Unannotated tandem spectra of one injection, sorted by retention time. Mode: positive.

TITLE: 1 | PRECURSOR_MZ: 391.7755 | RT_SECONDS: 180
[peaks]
83.9687 : 61
102.0022 : 69
102.0910 : 59
116.1145 : 65
123.1167 : 61
145.0437 : 63
149.0200 : 100
165.0510 : 51
177.0496 : 63
193.1332 : 69
201.0518 : 51
202.1030 : 58
228.1247 : 73
235.7999 : 58
261.9305 : 54
284.1882 : 73
298.9825 : 63
324.2174 : 49

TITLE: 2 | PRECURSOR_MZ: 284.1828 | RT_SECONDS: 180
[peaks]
67.9831 : 12
69.0540 : 11
99.0487 : 12
101.0254 : 12
102.0916 : 11
115.0638 : 14
123.1160 : 41
124.1169 : 18
134.8500 : 11
138.1053 : 14
143.0923 : 25
145.0501 : 49
146.0479 : 11
177.9247 : 17
183.1205 : 11
202.1093 : 100
204.1084 : 12
228.1202 : 15

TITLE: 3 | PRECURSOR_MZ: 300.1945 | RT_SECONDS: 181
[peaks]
93.0529 : 25
95.0839 : 37
99.0437 : 86
101.0220 : 60
102.0931 : 21
115.0394 : 32
116.1067 : 81
123.1169 : 50
124.1204 : 35
143.0925 : 100
145.0499 : 96
159.0670 : 68
172.1159 : 26
202.1033 : 64
203.1146 : 41
216.1271 : 61
217.1136 : 21
245.1485 : 26

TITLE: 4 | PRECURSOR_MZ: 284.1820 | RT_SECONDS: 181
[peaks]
90.8999 : 21
99.0444 : 19
101.0215 : 34
102.0957 : 19
123.1171 : 43
124.1190 : 19
143.0918 : 19
144.0672 : 17
144.0983 : 19
145.0482 : 70
146.0552 : 22
150.9758 : 21
154.0743 : 19
170.0826 : 17
174.0694 : 20
202.1079 : 100
203.1057 : 21
218.0414 : 23

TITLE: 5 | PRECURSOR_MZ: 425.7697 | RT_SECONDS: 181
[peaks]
95.0897 : 41
123.1179 : 70
124.1190 : 22
143.0966 : 39
145.0461 : 32
147.0424 : 27
156.1050 : 45
165.1020 : 22
184.1319 : 50
202.1066 : 100
227.1370 : 37
243.1516 : 29
245.1534 : 23
284.1917 : 25
285.1836 : 40
324.2123 : 35
325.2182 : 24
342.0530 : 26

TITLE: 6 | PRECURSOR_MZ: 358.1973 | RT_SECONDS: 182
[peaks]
99.0487 : 13
102.0865 : 9
157.0624 : 12
165.0706 : 12
185.0580 : 32
192.1374 : 10
200.1415 : 32
211.0750 : 18
212.0755 : 9
214.0748 : 15
228.1012 : 17
230.1188 : 11
252.1094 : 10
254.1170 : 13
296.1615 : 20
312.1567 : 15
340.1890 : 100
341.1925 : 18

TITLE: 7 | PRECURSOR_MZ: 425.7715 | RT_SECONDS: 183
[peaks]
99.9998 : 24
123.1180 : 60
126.1294 : 26
143.0941 : 24
145.0498 : 39
149.0062 : 20
152.0390 : 21
154.0927 : 24
167.1465 : 27
184.1317 : 22
202.1035 : 100
203.1084 : 21
228.1312 : 23
253.1529 : 21
285.1795 : 28
292.9420 : 20
298.1910 : 24
324.2066 : 20

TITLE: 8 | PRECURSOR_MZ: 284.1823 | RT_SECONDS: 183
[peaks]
50.9004 : 27
101.0215 : 33
102.0952 : 18
110.1001 : 29
120.9486 : 18
126.0534 : 22
142.0484 : 24
145.0496 : 100
148.1207 : 21
168.0793 : 18
169.0896 : 21
169.0956 : 20
169.1033 : 26
201.1107 : 22
202.1058 : 45
227.1394 : 24
234.9110 : 22
245.1481 : 23

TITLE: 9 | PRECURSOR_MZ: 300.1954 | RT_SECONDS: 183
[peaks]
95.0897 : 19
96.0919 : 16
99.0431 : 33
102.0916 : 100
123.1195 : 48
128.1064 : 14
159.0620 : 26
171.0677 : 18
173.0755 : 18
193.1384 : 19
196.9801 : 19
202.1082 : 55
203.1141 : 16
208.9133 : 15
216.1236 : 15
228.1273 : 16
242.1377 : 14
253.0294 : 18

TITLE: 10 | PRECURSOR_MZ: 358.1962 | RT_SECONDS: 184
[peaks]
117.0738 : 28
119.0734 : 37
147.0423 : 33
168.9424 : 28
192.1390 : 100
199.1005 : 30
200.1445 : 59
202.1060 : 37
211.0671 : 40
227.1035 : 31
254.1187 : 44
272.1277 : 37
296.1651 : 48
314.0486 : 30
340.1908 : 99
341.0488 : 30
341.2039 : 35
358.2006 : 50

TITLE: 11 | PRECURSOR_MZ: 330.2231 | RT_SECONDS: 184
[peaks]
85.0628 : 15
95.0936 : 34
97.9898 : 47
106.0765 : 16
116.0710 : 26
116.1074 : 100
121.0953 : 33
123.1174 : 66
139.1339 : 26
140.0062 : 25
140.0957 : 5
158.9810 : 15
202.1028 : 27
218.8621 : 33
245.9030 : 22
297.8681 : 30

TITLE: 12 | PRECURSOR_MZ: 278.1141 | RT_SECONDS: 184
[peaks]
80.0147 : 8
84.9179 : 8
99.0408 : 9
123.1164 : 8
145.9510 : 9
146.1218 : 8
154.0636 : 15
166.0599 : 8
167.0717 : 69
168.0792 : 21
170.9871 : 8
173.0834 : 9
177.0467 : 11
183.0697 : 42
184.0749 : 100
185.0773 : 15
186.0842 : 11
217.1224 : 8

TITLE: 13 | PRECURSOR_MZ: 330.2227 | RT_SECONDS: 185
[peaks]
93.9133 : 17
99.0487 : 26
105.0682 : 22
115.0445 : 24
116.1076 : 100
123.1131 : 28
128.0749 : 17
139.0423 : 18
141.9701 : 19
142.1214 : 32
178.0731 : 18
183.0637 : 18
198.2000 : 18
212.1304 : 20
216.9347 : 17
286.8961 : 23
298.8238 : 20
299.8948 : 20

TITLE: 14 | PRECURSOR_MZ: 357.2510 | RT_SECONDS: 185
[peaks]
91.0594 : 14
114.0900 : 15
116.1079 : 17
117.0712 : 26
135.0796 : 26
147.0375 : 14
148.1108 : 35
158.0587 : 15
171.9723 : 18
188.8830 : 15
192.1357 : 100
193.1405 : 26
202.1084 : 45
206.8872 : 15
226.1386 : 16
234.8378 : 20
243.0833 : 14
341.2063 : 16

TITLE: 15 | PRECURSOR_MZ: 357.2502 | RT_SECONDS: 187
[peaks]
102.1026 : 7
115.0539 : 5
116.0673 : 9
116.1015 : 6
117.0708 : 9
123.1319 : 6
126.1115 : 5
133.0898 : 7
135.0862 : 12
136.0846 : 5
138.0302 : 6
140.0698 : 6
145.0579 : 9
192.1389 : 100
193.1393 : 30
251.1680 : 6
261.0933 : 6
355.2794 : 6

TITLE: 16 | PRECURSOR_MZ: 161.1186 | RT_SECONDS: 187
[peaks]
70.8819 : 24
91.0564 : 31
104.0222 : 13
105.0699 : 75
111.0890 : 19
115.0539 : 100
118.0697 : 15
119.0929 : 14
129.0702 : 15
130.0671 : 32
133.0921 : 43
144.0801 : 26
146.0981 : 47
148.1126 : 43
149.1167 : 17
157.0893 : 15
158.0973 : 22
159.1025 : 13

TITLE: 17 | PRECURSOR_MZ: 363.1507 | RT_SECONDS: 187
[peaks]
143.0646 : 11
145.0459 : 11
159.0160 : 10
193.9470 : 10
194.0248 : 10
194.0536 : 11
203.0630 : 13
203.1112 : 11
219.0526 : 13
221.0750 : 10
241.9395 : 14
247.0891 : 12
261.1028 : 100
262.1050 : 21
268.1025 : 13
270.1138 : 11
318.1592 : 56
319.1670 : 23

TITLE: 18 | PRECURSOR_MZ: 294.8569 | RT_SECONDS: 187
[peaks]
99.0405 : 26
101.0215 : 27
101.0495 : 33
102.0938 : 57
123.1155 : 38
124.1162 : 27
128.1086 : 29
138.0793 : 25
142.0057 : 25
145.0499 : 69
146.0568 : 19
159.0613 : 47
202.1085 : 100
211.0591 : 32
216.1211 : 55
228.1167 : 19
236.0196 : 28
246.1557 : 19

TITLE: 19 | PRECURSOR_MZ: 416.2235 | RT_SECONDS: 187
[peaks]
99.0441 : 13
102.0745 : 17
115.0368 : 32
123.1134 : 34
124.1224 : 13
144.0623 : 12
144.9740 : 11
145.0454 : 12
159.0645 : 44
160.0619 : 11
176.0980 : 19
191.0447 : 11
202.1067 : 17
203.1041 : 12
214.2256 : 11
216.1213 : 100
217.1319 : 13
331.2254 : 12

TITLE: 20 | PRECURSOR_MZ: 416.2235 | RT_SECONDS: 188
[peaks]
56.0738 : 14
99.0380 : 24
101.9519 : 16
102.0921 : 41
110.0991 : 14
115.0397 : 16
123.1163 : 31
145.0496 : 32
159.0646 : 68
169.1029 : 15
194.8241 : 18
202.1091 : 68
216.1239 : 100
223.1288 : 15
228.1366 : 16
242.1441 : 16
265.1323 : 21
327.2567 : 14

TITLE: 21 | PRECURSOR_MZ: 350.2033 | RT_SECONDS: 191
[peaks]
90.8695 : 15
94.9615 : 14
99.0451 : 15
101.0214 : 14
102.0918 : 59
123.1136 : 42
143.0948 : 31
145.0514 : 33
156.1029 : 16
159.0622 : 24
177.1843 : 15
184.1289 : 16
197.0805 : 14
202.1073 : 100
203.1154 : 20
216.1184 : 33
245.1542 : 16
324.2112 : 22

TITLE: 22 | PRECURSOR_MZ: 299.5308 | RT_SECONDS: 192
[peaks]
71.0881 : 15
74.9348 : 19
102.0905 : 15
107.0523 : 18
108.1010 : 14
115.0401 : 31
116.1065 : 56
117.1137 : 17
123.1160 : 52
124.1233 : 18
135.0455 : 100
142.1171 : 19
145.0458 : 32
159.0683 : 17
174.0744 : 21
202.1092 : 52
203.9175 : 17
245.1386 : 20

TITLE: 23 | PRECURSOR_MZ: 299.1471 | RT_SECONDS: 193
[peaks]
99.0460 : 28
102.0904 : 19
105.0416 : 27
115.0380 : 17
116.1072 : 17
123.1167 : 54
126.0601 : 19
127.0093 : 22
135.0447 : 100
143.0964 : 27
145.0486 : 45
159.0615 : 17
185.9212 : 17
202.1062 : 20
216.1145 : 22
217.1281 : 17
221.1084 : 17
242.0725 : 17

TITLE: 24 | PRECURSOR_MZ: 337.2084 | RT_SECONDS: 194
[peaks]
91.0574 : 40
101.0874 : 32
102.0945 : 35
120.0417 : 34
143.0582 : 39
148.0781 : 45
161.0983 : 33
165.1146 : 35
172.0713 : 33
186.9429 : 36
202.0968 : 100
204.1392 : 36
223.8991 : 39
245.0638 : 33
249.1342 : 47
251.8875 : 39
260.1296 : 41
319.2004 : 34

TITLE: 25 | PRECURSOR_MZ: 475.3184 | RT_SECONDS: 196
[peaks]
135.0369 : 26
183.0634 : 23
209.9671 : 25
238.8961 : 27
252.9688 : 19
296.0325 : 24
332.2031 : 22
344.0540 : 29
347.7706 : 12
376.2392 : 25
387.2795 : 15
396.8799 : 13
406.2046 : 26
416.2343 : 25
472.2228 : 25
472.3180 : 12
472.7463 : 26
475.3203 : 100

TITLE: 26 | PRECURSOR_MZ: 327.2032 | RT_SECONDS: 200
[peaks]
47.9000 : 11
72.0816 : 15
89.0309 : 11
144.0824 : 19
172.0791 : 11
184.1214 : 12
194.0981 : 13
195.1027 : 10
209.9529 : 14
210.1225 : 22
213.9662 : 13
222.1250 : 12
223.1331 : 11
233.1478 : 13
238.1248 : 11
250.9187 : 13
263.1521 : 15
327.2042 : 100

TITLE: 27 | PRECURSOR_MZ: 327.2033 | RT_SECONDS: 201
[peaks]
118.0678 : 12
119.9045 : 13
136.0786 : 15
144.0806 : 22
158.0952 : 18
181.0844 : 23
183.1068 : 12
195.1078 : 13
196.1053 : 12
202.1063 : 14
208.1028 : 19
212.1100 : 16
212.1332 : 20
223.1167 : 12
228.1213 : 14
244.1177 : 13
260.1389 : 12
327.2057 : 100

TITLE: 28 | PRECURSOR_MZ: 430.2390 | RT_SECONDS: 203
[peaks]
68.0700 : 9
100.0456 : 11
102.0916 : 18
115.0414 : 11
123.1153 : 11
124.1234 : 11
159.0660 : 45
211.9797 : 12
216.1227 : 100
217.0872 : 10
217.1252 : 31
238.0361 : 10
239.0886 : 28
240.0896 : 10
241.0775 : 12
243.0709 : 12
243.1423 : 12
244.1022 : 11

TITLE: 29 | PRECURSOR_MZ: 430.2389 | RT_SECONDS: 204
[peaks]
51.0525 : 7
99.0419 : 10
102.0886 : 12
115.0397 : 32
123.1166 : 7
126.0535 : 8
159.0648 : 51
176.0984 : 17
179.0174 : 9
192.1414 : 7
216.1224 : 100
217.1214 : 18
239.0874 : 7
271.1554 : 8
289.0411 : 8
290.0233 : 8
293.9788 : 7
312.0099 : 8

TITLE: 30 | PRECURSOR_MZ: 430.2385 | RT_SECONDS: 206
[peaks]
99.0448 : 25
102.0912 : 30
113.8458 : 29
115.0381 : 29
149.0598 : 33
156.1255 : 22
193.0596 : 36
196.0316 : 22
203.9917 : 28
215.1094 : 33
216.1259 : 100
237.1066 : 30
239.0414 : 31
239.1614 : 25
240.8666 : 36
246.9780 : 28
278.0054 : 28
288.1924 : 28

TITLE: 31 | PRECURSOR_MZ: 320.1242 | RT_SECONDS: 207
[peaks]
92.0288 : 13
98.9775 : 14
114.9549 : 14
120.0333 : 15
150.1895 : 13
155.0728 : 14
166.0959 : 15
167.0736 : 72
179.8999 : 14
183.0698 : 22
184.0735 : 100
185.0776 : 29
194.0958 : 19
228.0103 : 14
244.1148 : 14
274.0190 : 18
275.0263 : 31
276.0194 : 50

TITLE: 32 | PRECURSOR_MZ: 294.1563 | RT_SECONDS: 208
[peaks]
116.1016 : 32
129.0680 : 34
134.9748 : 30
143.0775 : 31
152.9191 : 28
154.0632 : 30
167.0772 : 27
170.0952 : 93
171.0679 : 30
171.1077 : 28
173.1123 : 27
182.0941 : 52
184.1139 : 100
185.1183 : 39
192.9561 : 28
212.1056 : 52
216.1324 : 58
219.1008 : 30

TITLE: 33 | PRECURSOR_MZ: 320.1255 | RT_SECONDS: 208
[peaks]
45.0175 : 6
119.0851 : 6
129.0595 : 5
155.0704 : 5
167.0729 : 58
168.0757 : 10
180.0842 : 8
183.0673 : 37
184.0760 : 100
185.0789 : 7
188.0443 : 5
193.0501 : 5
193.0889 : 6
202.1021 : 5
228.1066 : 5
253.0930 : 5
274.0248 : 11
276.0219 : 8

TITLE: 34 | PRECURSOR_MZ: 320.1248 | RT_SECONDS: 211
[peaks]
74.0929 : 3
95.0353 : 3
113.9880 : 3
122.0543 : 3
129.0672 : 3
154.0632 : 5
156.0822 : 10
166.0640 : 3
167.0728 : 25
167.1016 : 3
168.0772 : 10
169.0846 : 3
171.2031 : 3
183.0669 : 22
184.0748 : 100
185.0783 : 15
209.0197 : 3
282.9116 : 3

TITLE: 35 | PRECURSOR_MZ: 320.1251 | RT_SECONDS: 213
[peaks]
102.0967 : 2
123.0503 : 2
154.0653 : 3
156.0835 : 3
166.0678 : 4
167.0735 : 22
168.0752 : 6
183.0659 : 24
184.0758 : 100
185.0775 : 13

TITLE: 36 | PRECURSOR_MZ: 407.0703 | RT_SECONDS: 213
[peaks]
147.0086 : 22
177.0706 : 24
180.1376 : 20
191.9207 : 19
193.0518 : 45
198.0264 : 22
205.0933 : 18
215.0303 : 100
226.1088 : 24
230.0385 : 44
233.0401 : 40
237.0269 : 23
243.0244 : 25
257.7594 : 20
275.1125 : 21
300.9299 : 19
359.2486 : 18
374.0351 : 16

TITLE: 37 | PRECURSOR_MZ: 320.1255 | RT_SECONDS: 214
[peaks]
128.0643 : 2
154.0613 : 2
156.0791 : 4
166.0640 : 3
167.0732 : 31
168.0742 : 4
183.0687 : 28
184.0754 : 100
185.0787 : 13

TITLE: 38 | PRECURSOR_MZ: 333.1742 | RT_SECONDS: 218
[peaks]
55.0028 : 8
73.9046 : 8
86.9139 : 8
92.1299 : 8
110.9778 : 7
116.1078 : 7
183.0588 : 72
184.0660 : 20
187.1036 : 7
201.0516 : 29
202.0538 : 8
202.9580 : 8
203.0090 : 8
203.0659 : 100
204.0725 : 23
205.0475 : 8
231.0708 : 9
313.1778 : 7

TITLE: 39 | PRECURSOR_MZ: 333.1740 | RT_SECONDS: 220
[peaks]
53.0818 : 18
93.0819 : 21
116.1102 : 17
135.0072 : 26
165.9035 : 17
176.0023 : 18
180.0308 : 16
182.1008 : 18
183.0603 : 92
184.0621 : 27
188.0416 : 19
200.0876 : 19
201.0506 : 41
202.0641 : 18
202.1142 : 17
203.0665 : 100
215.1123 : 18
302.2088 : 22

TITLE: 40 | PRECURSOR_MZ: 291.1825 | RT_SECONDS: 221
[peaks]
94.1140 : 23
95.8872 : 23
96.9562 : 23
115.0563 : 27
117.0708 : 39
130.0674 : 67
144.0801 : 100
145.0882 : 51
146.0939 : 34
156.0623 : 23
158.0920 : 28
159.0990 : 23
160.1105 : 71
205.0848 : 23
217.0843 : 23
217.1547 : 24
231.1045 : 49
234.1209 : 32

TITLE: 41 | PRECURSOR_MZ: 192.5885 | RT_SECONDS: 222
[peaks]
74.8763 : 23
103.0542 : 23
113.1079 : 31
114.1135 : 26
122.0148 : 23
134.0053 : 24
139.0543 : 42
140.0605 : 31
151.0507 : 43
156.0807 : 26
158.0839 : 27
159.0262 : 33
160.0267 : 29
166.0647 : 23
177.0574 : 53
178.0691 : 52
183.0290 : 100
184.0183 : 23

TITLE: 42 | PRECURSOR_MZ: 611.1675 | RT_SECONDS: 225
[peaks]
176.0418 : 41
185.0592 : 36
203.1029 : 40
205.1332 : 36
221.9352 : 39
229.0453 : 41
230.0555 : 57
239.0693 : 52
265.0772 : 40
267.0679 : 40
298.8893 : 36
299.0852 : 36
347.0962 : 40
383.1201 : 37
405.0933 : 100
406.1044 : 39
573.4344 : 36
604.9459 : 40

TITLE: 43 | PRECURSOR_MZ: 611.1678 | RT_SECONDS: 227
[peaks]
171.0470 : 12
173.0651 : 13
185.0755 : 12
229.0490 : 15
299.0995 : 16
300.0879 : 13
333.0756 : 12
383.1123 : 13
395.0114 : 14
405.0927 : 23
406.0500 : 12
406.1005 : 13
408.0971 : 12
423.2326 : 13
430.2965 : 16
441.0438 : 12
536.8557 : 12
611.1741 : 100

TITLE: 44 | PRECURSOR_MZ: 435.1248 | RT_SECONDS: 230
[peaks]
64.0792 : 33
102.0464 : 45
140.1454 : 28
143.0562 : 26
155.0457 : 28
155.0704 : 30
166.1575 : 26
173.0594 : 61
185.0607 : 100
186.0697 : 33
201.0574 : 32
220.0831 : 32
229.0517 : 53
230.0497 : 30
239.0784 : 29
239.8793 : 41
284.1655 : 34
319.1202 : 34

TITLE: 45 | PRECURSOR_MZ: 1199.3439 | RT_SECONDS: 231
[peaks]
229.0501 : 10
279.1251 : 11
299.0892 : 18
316.9373 : 11
334.9092 : 10
405.0847 : 15
406.1016 : 10
406.1417 : 10
421.7193 : 10
452.7962 : 11
456.8032 : 10
505.1131 : 10
611.1766 : 100
612.1773 : 58
613.1729 : 12
614.1847 : 13
937.8655 : 10
1065.2878 : 10

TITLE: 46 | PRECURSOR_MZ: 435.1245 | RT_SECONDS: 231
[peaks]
115.0545 : 17
121.0297 : 11
129.0703 : 20
171.0454 : 15
172.0011 : 12
173.0602 : 15
174.0117 : 11
176.9912 : 11
185.0597 : 100
186.0641 : 36
196.0846 : 12
199.0377 : 12
199.9722 : 14
214.8322 : 12
229.0511 : 47
292.0757 : 13
302.2019 : 21
359.2487 : 11

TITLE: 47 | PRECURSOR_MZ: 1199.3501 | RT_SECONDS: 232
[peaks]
230.0556 : 9
267.0642 : 9
367.3787 : 8
383.0852 : 9
384.1222 : 9
386.9556 : 10
405.0991 : 22
406.0964 : 9
422.9012 : 9
427.1646 : 9
542.9514 : 9
611.1680 : 100
612.1722 : 41
613.1800 : 11
897.0888 : 9
947.1163 : 8
979.0931 : 9
979.4792 : 8

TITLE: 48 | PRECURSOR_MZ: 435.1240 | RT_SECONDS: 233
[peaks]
115.0573 : 13
117.0686 : 15
129.0674 : 18
135.0417 : 16
143.0465 : 13
158.9985 : 13
171.0912 : 16
185.0582 : 100
186.0627 : 14
199.0382 : 21
229.0469 : 21
230.0574 : 25
239.0504 : 14
252.8870 : 14
267.0581 : 14
282.9920 : 14
299.0957 : 13
359.2522 : 16

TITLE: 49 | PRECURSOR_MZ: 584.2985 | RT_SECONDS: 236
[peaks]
103.0520 : 8
135.0450 : 12
137.1127 : 9
138.1243 : 15
170.1136 : 8
185.0602 : 100
197.1197 : 8
201.0598 : 8
217.0518 : 10
222.1113 : 10
222.1463 : 8
229.0469 : 100
230.7441 : 9
253.1348 : 11
270.1623 : 36
271.1609 : 10
282.0619 : 11
543.2986 : 9

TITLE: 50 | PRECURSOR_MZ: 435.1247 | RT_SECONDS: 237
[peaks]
115.0520 : 12
128.0680 : 5
141.0277 : 6
143.0519 : 15
144.0456 : 10
149.9966 : 7
173.0575 : 18
174.0678 : 5
184.9346 : 5
185.0588 : 100
186.0648 : 10
187.0579 : 5
189.0553 : 6
199.0366 : 12
227.0373 : 6
229.0489 : 46
230.0509 : 8
333.1952 : 8

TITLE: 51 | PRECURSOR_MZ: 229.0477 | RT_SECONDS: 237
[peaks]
105.0702 : 9
114.9291 : 12
115.0537 : 100
116.0598 : 18
117.0721 : 34
127.0516 : 11
138.1003 : 10
143.0502 : 28
144.0525 : 11
161.9154 : 10
166.9458 : 10
171.0468 : 22
171.0965 : 11
173.0564 : 30
185.0591 : 31
199.0397 : 10
201.0550 : 15
229.0469 : 29

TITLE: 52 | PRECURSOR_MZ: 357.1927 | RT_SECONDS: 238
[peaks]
110.9778 : 49
123.0226 : 100
124.9914 : 64
140.9861 : 49
153.0739 : 43
158.9904 : 29
165.0685 : 35
185.0608 : 49
196.0676 : 30
201.0344 : 30
213.8935 : 33
216.0560 : 29
229.0492 : 54
230.0585 : 46
239.0756 : 29
267.0570 : 30
284.0699 : 63
305.0802 : 33

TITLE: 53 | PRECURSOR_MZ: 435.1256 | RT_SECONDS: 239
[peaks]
51.9767 : 7
94.8937 : 7
110.9862 : 7
120.9901 : 7
127.0407 : 7
127.0564 : 8
156.0945 : 8
173.0592 : 11
176.1790 : 7
185.0602 : 100
186.0609 : 19
199.0388 : 10
226.0068 : 7
229.0489 : 35
230.0539 : 12
231.0556 : 7
248.0767 : 8
340.1228 : 7

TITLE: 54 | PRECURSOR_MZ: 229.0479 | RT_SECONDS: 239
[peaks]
46.0206 : 21
64.9087 : 17
114.0644 : 19
115.0549 : 100
115.0911 : 18
116.0628 : 19
137.9250 : 17
143.0440 : 20
145.0652 : 23
155.0452 : 16
169.8255 : 17
172.0531 : 17
173.0581 : 30
181.0896 : 18
184.1802 : 19
185.0601 : 20
187.1227 : 22
227.0329 : 23

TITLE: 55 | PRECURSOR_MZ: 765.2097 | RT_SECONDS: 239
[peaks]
123.1076 : 27
124.0745 : 26
167.0711 : 56
229.0477 : 100
239.0679 : 43
277.2135 : 26
299.0923 : 54
326.0655 : 26
333.9913 : 27
350.0762 : 38
352.8523 : 35
354.0310 : 30
383.1078 : 36
384.1125 : 56
412.0103 : 25
500.0834 : 26
503.0878 : 24
541.5370 : 25

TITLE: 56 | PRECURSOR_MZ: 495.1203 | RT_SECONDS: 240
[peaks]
123.0457 : 16
155.1147 : 14
199.0273 : 21
215.0215 : 15
220.9249 : 20
259.0589 : 100
261.0609 : 25
276.0471 : 26
277.0699 : 26
293.8350 : 15
296.0774 : 18
299.9015 : 15
324.2279 : 16
345.2184 : 19
353.1328 : 14
378.8230 : 17
391.1399 : 13
422.0251 : 13

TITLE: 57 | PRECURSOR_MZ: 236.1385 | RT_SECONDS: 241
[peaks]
120.9594 : 40
121.0259 : 21
122.0278 : 31
124.1100 : 29
133.0254 : 29
136.0520 : 26
138.0515 : 46
140.0226 : 10
140.0721 : 34
142.1218 : 100
143.1226 : 44
150.0283 : 36
164.0269 : 35
176.0311 : 35
187.9976 : 29
189.8991 : 31
192.9903 : 37
207.9964 : 30

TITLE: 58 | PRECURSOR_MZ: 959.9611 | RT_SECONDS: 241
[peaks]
308.7343 : 37
386.9315 : 33
427.1023 : 28
438.1848 : 34
492.2054 : 100
492.2916 : 30
537.3994 : 32
590.2224 : 35
594.6454 : 33
596.3648 : 29
596.8850 : 28
612.1728 : 61
626.8065 : 40
639.1198 : 29
645.7740 : 38
681.7896 : 32
723.7215 : 39
893.6033 : 51

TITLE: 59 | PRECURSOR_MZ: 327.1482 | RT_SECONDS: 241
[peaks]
101.9920 : 38
105.0703 : 66
117.0702 : 60
134.1250 : 40
143.9931 : 35
159.0587 : 36
161.0985 : 46
171.0157 : 44
186.0868 : 44
201.0486 : 33
202.1083 : 36
211.0611 : 51
216.9669 : 48
222.0928 : 43
225.0623 : 46
227.0824 : 48
241.0549 : 34
254.0605 : 100

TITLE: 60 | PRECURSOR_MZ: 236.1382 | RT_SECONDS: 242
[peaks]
89.9554 : 21
101.1175 : 22
112.0730 : 25
117.8818 : 20
118.0656 : 33
124.1110 : 19
126.0646 : 20
136.0494 : 54
138.0247 : 21
138.0500 : 21
142.0270 : 22
142.1006 : 23
142.1231 : 100
143.1298 : 23
164.0295 : 22
192.1053 : 21
192.9808 : 19
211.0880 : 19

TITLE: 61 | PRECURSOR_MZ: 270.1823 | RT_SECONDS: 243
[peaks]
77.9241 : 4
115.0487 : 8
116.0607 : 7
141.0689 : 11
142.0764 : 5
146.8468 : 4
150.1844 : 4
152.0605 : 6
153.0704 : 19
161.8978 : 3
165.0698 : 78
165.9469 : 4
166.0772 : 100
167.0801 : 23
178.0752 : 5
179.0857 : 11
181.1005 : 59
182.1040 : 17

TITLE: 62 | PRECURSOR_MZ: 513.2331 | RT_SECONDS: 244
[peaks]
119.0864 : 21
123.0193 : 16
128.0591 : 15
134.0624 : 16
135.0436 : 100
151.0589 : 19
161.0390 : 15
196.1366 : 15
202.0857 : 41
315.8889 : 16
327.0151 : 15
330.1148 : 96
331.1092 : 16
333.1953 : 18
342.1338 : 17
364.1921 : 19
468.2485 : 18
469.2353 : 18

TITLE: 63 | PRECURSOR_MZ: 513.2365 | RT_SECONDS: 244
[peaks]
123.0248 : 8
134.0582 : 8
135.0430 : 28
148.0765 : 7
179.0553 : 17
190.1636 : 7
196.1306 : 8
198.1382 : 7
263.0555 : 8
274.0667 : 7
291.1629 : 7
311.7213 : 8
329.3697 : 7
330.1160 : 100
331.1201 : 11
332.1230 : 11
340.0055 : 8
406.1611 : 8

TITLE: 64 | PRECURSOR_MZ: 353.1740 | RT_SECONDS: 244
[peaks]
115.0543 : 15
117.0675 : 22
129.0746 : 18
130.0643 : 19
144.0832 : 20
156.0826 : 17
164.8258 : 13
208.0899 : 13
217.0801 : 15
218.0914 : 52
230.0977 : 28
231.1043 : 39
232.1131 : 17
244.1132 : 31
258.1331 : 20
259.1290 : 26
260.1412 : 100
261.1377 : 23

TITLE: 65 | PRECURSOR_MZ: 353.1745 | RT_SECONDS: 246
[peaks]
106.0458 : 20
118.0743 : 23
119.0843 : 23
127.0521 : 23
129.0691 : 29
130.0655 : 22
143.0718 : 25
144.0808 : 43
156.0809 : 25
168.0801 : 28
218.0946 : 95
230.0986 : 35
231.1041 : 36
232.1198 : 25
244.1117 : 23
245.1215 : 47
260.1425 : 100
261.1441 : 21

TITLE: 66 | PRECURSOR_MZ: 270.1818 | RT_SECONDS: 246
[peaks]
55.9323 : 35
103.0542 : 71
120.9596 : 50
138.9673 : 36
165.0736 : 38
165.0775 : 70
166.0789 : 100
167.0926 : 81
168.0794 : 40
169.0666 : 37
172.1107 : 38
181.1027 : 66
182.1091 : 47
183.0342 : 34
186.1192 : 40
187.0609 : 35
198.1188 : 35
252.9188 : 34

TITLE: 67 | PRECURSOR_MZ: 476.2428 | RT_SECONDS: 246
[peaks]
118.0311 : 27
123.0592 : 19
138.1024 : 22
157.9412 : 26
180.1215 : 19
182.1306 : 29
223.7774 : 24
225.9771 : 22
234.0578 : 24
246.1240 : 20
247.1229 : 39
274.1566 : 19
275.1554 : 100
300.1604 : 20
385.0315 : 18
441.7632 : 26
473.2217 : 29
476.2429 : 21

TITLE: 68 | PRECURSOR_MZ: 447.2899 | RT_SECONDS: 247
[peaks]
100.9915 : 22
136.1125 : 23
174.0721 : 26
244.0681 : 19
251.1651 : 27
252.9884 : 23
254.1484 : 21
262.9040 : 28
264.9767 : 17
304.8233 : 20
331.2148 : 22
340.1783 : 17
375.8850 : 16
389.1393 : 23
400.9397 : 29
414.8599 : 28
445.2716 : 17
447.2845 : 100

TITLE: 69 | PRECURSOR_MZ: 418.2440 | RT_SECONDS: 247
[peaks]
95.0818 : 9
98.0981 : 10
99.1001 : 10
100.8934 : 9
103.0540 : 22
119.0733 : 10
127.0516 : 12
155.0501 : 100
156.0515 : 9
192.9973 : 13
193.1367 : 16
226.1238 : 23
230.8983 : 9
247.1837 : 12
307.8013 : 12
321.0639 : 9
352.3851 : 13
418.2405 : 40

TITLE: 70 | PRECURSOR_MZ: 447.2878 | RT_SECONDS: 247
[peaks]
121.0996 : 20
162.1029 : 24
181.8135 : 20
202.1308 : 23
206.9958 : 19
234.1001 : 25
283.9637 : 17
293.0951 : 19
327.8614 : 20
331.8558 : 18
335.7395 : 21
349.8713 : 15
356.6949 : 17
372.2544 : 28
383.3535 : 18
406.3054 : 16
413.9841 : 23
447.2918 : 100

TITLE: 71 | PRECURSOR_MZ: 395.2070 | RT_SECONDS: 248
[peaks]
87.9338 : 22
107.0647 : 23
118.9713 : 21
124.1167 : 25
125.1076 : 22
125.9840 : 24
130.0749 : 23
138.0535 : 20
142.1229 : 20
145.0814 : 27
147.1074 : 28
150.9561 : 23
155.0032 : 27
160.1101 : 38
173.0937 : 26
188.1072 : 100
234.0788 : 25
395.2129 : 38

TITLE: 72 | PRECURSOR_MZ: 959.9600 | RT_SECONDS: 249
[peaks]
200.2083 : 14
272.2112 : 13
333.1042 : 13
468.0113 : 13
488.2521 : 19
488.7932 : 13
492.0240 : 12
492.2141 : 100
493.2144 : 28
493.9243 : 16
494.2043 : 29
562.0611 : 11
633.0857 : 12
740.8325 : 21
751.6415 : 13
789.8713 : 13
811.4410 : 14
822.0267 : 16

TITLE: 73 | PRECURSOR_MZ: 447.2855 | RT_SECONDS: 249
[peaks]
107.9624 : 28
116.0542 : 23
165.0737 : 34
195.0988 : 22
218.7912 : 16
238.0173 : 18
272.0766 : 23
273.9512 : 20
286.8925 : 27
289.0270 : 25
297.8952 : 26
302.1183 : 21
306.9393 : 26
312.1675 : 25
366.2725 : 25
368.8521 : 19
385.1442 : 17
447.2895 : 100

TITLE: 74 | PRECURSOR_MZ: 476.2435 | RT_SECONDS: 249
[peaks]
51.0368 : 29
109.0446 : 33
125.0586 : 26
127.0698 : 46
130.0828 : 31
153.0862 : 28
181.1166 : 34
192.8811 : 30
211.0849 : 28
246.1213 : 61
247.1240 : 32
274.1517 : 60
275.1592 : 90
276.1638 : 28
277.1626 : 43
372.2083 : 33
473.2372 : 100
476.2500 : 43

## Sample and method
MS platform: maXis
Run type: standard
Extract: methanol
Dose: 10 µM
Title: NIH Pharmacologically Active Library
